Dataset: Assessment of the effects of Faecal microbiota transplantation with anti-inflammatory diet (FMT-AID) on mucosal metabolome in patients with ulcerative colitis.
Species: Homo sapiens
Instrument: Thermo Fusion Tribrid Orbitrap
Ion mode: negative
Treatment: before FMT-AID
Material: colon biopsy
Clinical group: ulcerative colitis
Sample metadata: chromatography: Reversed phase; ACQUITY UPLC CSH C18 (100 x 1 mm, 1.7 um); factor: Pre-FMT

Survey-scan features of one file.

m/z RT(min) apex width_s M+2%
381.174 11.21 6.6e4 12 -
421.296 11.21 6.1e4 7 -
468.182 11.21 4.8e4 16 -
529.281 11.21 3.8e4 9 -
701.428 11.21 3.6e4 7 -
429.180 11.21 2.0e4 14 -
420.260 11.21 1.2e4 94 -
492.346 11.21 9.8e3 12 -
431.175 11.21 8.7e3 11 -
173.118 11.21 7.7e3 16 -
334.260 11.24 8.3e4 103 -
746.514 11.24 4.3e4 48 -
514.278 11.24 3.8e4 116 -
478.329 11.24 3.3e4 14 -
410.177 11.24 1.2e4 20 -
550.351 11.24 1.1e4 7 -
701.513 11.24 1.0e4 36 -
450.271 11.24 9.9e3 34 -
601.517 11.24 8.5e3 12 -
305.226 11.24 7.8e3 12 -
100.922 11.24 7.2e3 20 -
114.056 11.24 6.9e3 14 -
115.907 11.24 6.7e3 20 -
556.318 11.27 9.0e4 9 -
731.405 11.27 5.3e4 9 27
506.325 11.27 5.0e4 9 -
652.293 11.27 3.4e4 7 -
558.315 11.27 2.5e4 9 -
638.277 11.27 2.4e4 7 -
696.305 11.27 1.7e4 9 -
583.336 11.27 1.6e4 7 -
141.586 11.27 1.3e4 7 -
200.093 11.27 7.6e3 34 -
173.538 11.30 6.0e4 16 -
91.005 11.30 3.9e4 34 -
448.283 11.30 2.8e4 11 -
693.412 11.33 9.2e4 9 -
578.219 11.33 7.6e4 9 -
957.597 11.33 6.0e4 9 -
999.644 11.33 5.3e4 7 -
119.573 11.33 2.4e4 9 -
758.424 11.33 1.6e4 7 -
437.327 11.33 1.5e4 9 -
431.190 11.33 1.5e4 7 -
119.575 11.33 1.2e4 7 -
173.539 11.35 6.9e4 21 -
478.278 11.35 5.6e4 9 -
361.215 11.35 5.0e4 9 -
608.252 11.35 3.2e4 9 -
90.994 11.35 2.3e4 9 -
363.212 11.35 1.7e4 7 -
614.269 11.35 1.6e4 7 -
492.310 11.35 1.3e4 12 -
518.198 11.35 1.3e4 9 -
478.411 11.38 3.5e4 11 -
616.362 11.38 3.5e4 7 -
719.535 11.38 2.9e4 23 -
534.357 11.38 1.3e4 7 -
298.247 11.38 1.2e4 11 -
344.281 11.41 3.0e4 7 -
434.304 11.41 2.9e4 9 -
285.244 11.41 2.4e4 12 -
112.999 11.41 7.0e3 7 -
436.261 11.44 4.9e4 11 -
436.188 11.44 4.9e4 9 -
478.330 11.44 3.4e4 21 -
436.311 11.44 2.0e4 9 -
416.229 11.44 7.9e3 48 -
203.087 11.44 7.8e3 11 -
109.071 11.47 2.6e4 11 -
409.272 11.47 2.3e4 14 -
327.291 11.47 1.7e4 11 -
973.797 11.47 1.5e4 9 -
109.072 11.47 1.4e4 9 -
486.299 11.50 7.5e4 12 -
566.242 11.50 5.1e4 12 -
436.306 11.50 4.4e4 11 -
91.005 11.50 3.7e4 43 -
436.176 11.50 3.6e4 9 -
401.143 11.50 2.9e4 7 -
400.343 11.50 2.6e4 9 -
572.258 11.50 2.5e4 12 -
325.217 11.50 2.4e4 7 -
488.151 11.50 1.7e4 9 -
369.205 11.50 1.6e4 7 -
634.229 11.50 1.0e4 7 -
494.242 11.50 9.2e3 7 -
130.960 11.50 8.1e3 16 -
436.298 11.53 4.8e4 9 -
91.013 11.53 3.0e4 27 -
277.217 11.53 2.7e4 9 -
516.346 11.53 2.5e4 16 -
449.148 11.53 1.6e4 9 -
533.289 11.53 1.0e4 30 -
311.229 11.53 9.8e3 32 -
325.249 11.53 9.3e3 23 -
100.945 11.53 8.7e3 27 -
508.341 11.56 8.9e4 16 -
209.095 11.56 6.2e4 98 -
534.281 11.56 1.9e4 9 -
605.443 11.56 1.5e4 23 -
530.326 11.56 1.1e4 12 -
249.113 11.56 9.5e3 21 -
379.269 11.59 1.6e4 30 -
511.304 11.59 1.5e4 117 -
526.306 11.59 1.2e4 55 -
596.527 11.59 8.8e3 11 -
289.148 11.59 8.6e3 36 -
138.056 11.59 8.1e3 11 -
580.495 11.62 9.9e4 20 -
550.352 11.62 6.3e4 9 -
506.287 11.62 5.6e4 11 -
568.495 11.62 5.1e4 21 -
419.257 11.62 4.7e4 124 -
788.545 11.62 3.9e4 110 -
423.252 11.62 3.5e4 116 -
738.509 11.62 3.2e4 44 -
714.508 11.62 2.6e4 46 -
747.518 11.62 2.6e4 46 -
800.546 11.62 2.0e4 34 -
187.942 11.62 1.8e4 27 -
568.257 11.62 1.8e4 7 -
692.621 11.62 1.3e4 7 -
538.224 11.62 1.3e4 7 -
325.175 11.62 1.1e4 23 -
555.273 11.62 1.0e4 23 -
816.577 11.62 1.0e4 32 -
694.636 11.62 9.4e3 12 -
443.248 11.65 7.7e4 14 -
370.296 11.65 4.9e4 9 -
489.253 11.65 3.4e4 14 -
570.466 11.65 1.9e4 21 -
810.566 11.65 1.6e4 39 -
467.314 11.65 1.3e4 121 -
558.466 11.65 1.2e4 14 -
762.566 11.65 9.3e3 36 -
622.309 11.65 9.1e3 14 -
668.457 11.68 4.6e4 36 -
580.362 11.68 4.4e4 12 -
666.441 11.68 2.0e4 27 -
670.473 11.68 1.9e4 25 -
723.517 11.68 1.5e4 21 -
654.441 11.68 1.3e4 18 -
115.574 11.68 1.3e4 9 -
438.271 11.68 9.7e3 44 -
283.137 11.68 8.5e3 12 -
760.514 11.68 7.5e3 11 -
483.273 11.71 8.9e4 128 -
562.224 11.71 6.3e4 14 -
462.317 11.71 3.8e4 9 -
598.274 11.71 3.1e4 16 -
556.331 11.71 2.7e4 39 -
462.190 11.71 2.3e4 11 -
925.607 11.71 1.9e4 7 -
786.530 11.71 1.6e4 108 -
311.179 11.71 1.4e4 18 -
310.178 11.71 1.1e4 27 -
126.031 11.71 1.1e4 71 -
298.247 11.71 1.1e4 7 -
788.492 11.71 1.1e4 7 -
392.208 11.71 9.3e3 34 -
381.232 11.71 8.1e3 36 -
575.501 11.71 7.9e3 9 -
592.257 11.74 8.2e4 14 -
492.310 11.74 5.1e4 14 -
494.325 11.74 4.7e4 12 -
341.179 11.74 3.9e4 34 -
462.320 11.74 3.4e4 14 -
599.501 11.74 3.0e4 36 -
496.268 11.74 2.6e4 59 -
408.216 11.74 2.6e4 55 -
91.002 11.74 2.1e4 36 -
462.325 11.74 1.9e4 9 -
325.196 11.74 1.5e4 30 -
597.485 11.74 1.4e4 23 -
232.932 11.74 1.3e4 41 -
601.517 11.74 1.3e4 18 -
610.230 11.74 1.2e4 9 -
550.315 11.74 1.2e4 28 -
440.151 11.74 1.2e4 7 -
353.143 11.74 1.1e4 11 -
812.546 11.74 1.1e4 64 -
311.109 11.74 9.3e3 44 -
391.226 11.77 9.7e4 132 -
548.297 11.77 4.9e4 16 -
622.409 11.77 4.7e4 14 -
722.514 11.77 3.1e4 25 -
382.145 11.77 2.1e4 11 -
100.935 11.77 2.0e4 37 -
353.306 11.77 1.3e4 12 -
355.167 11.77 1.0e4 21 -
522.284 11.80 8.5e4 132 -
525.303 11.80 7.1e4 53 -
597.305 11.80 6.3e4 30 -
571.289 11.80 5.2e4 32 -
407.188 11.80 3.6e4 30 -
621.306 11.80 2.4e4 28 -
455.142 11.80 1.9e4 27 -
660.245 11.80 1.8e4 16 -
885.551 11.80 1.7e4 37 -
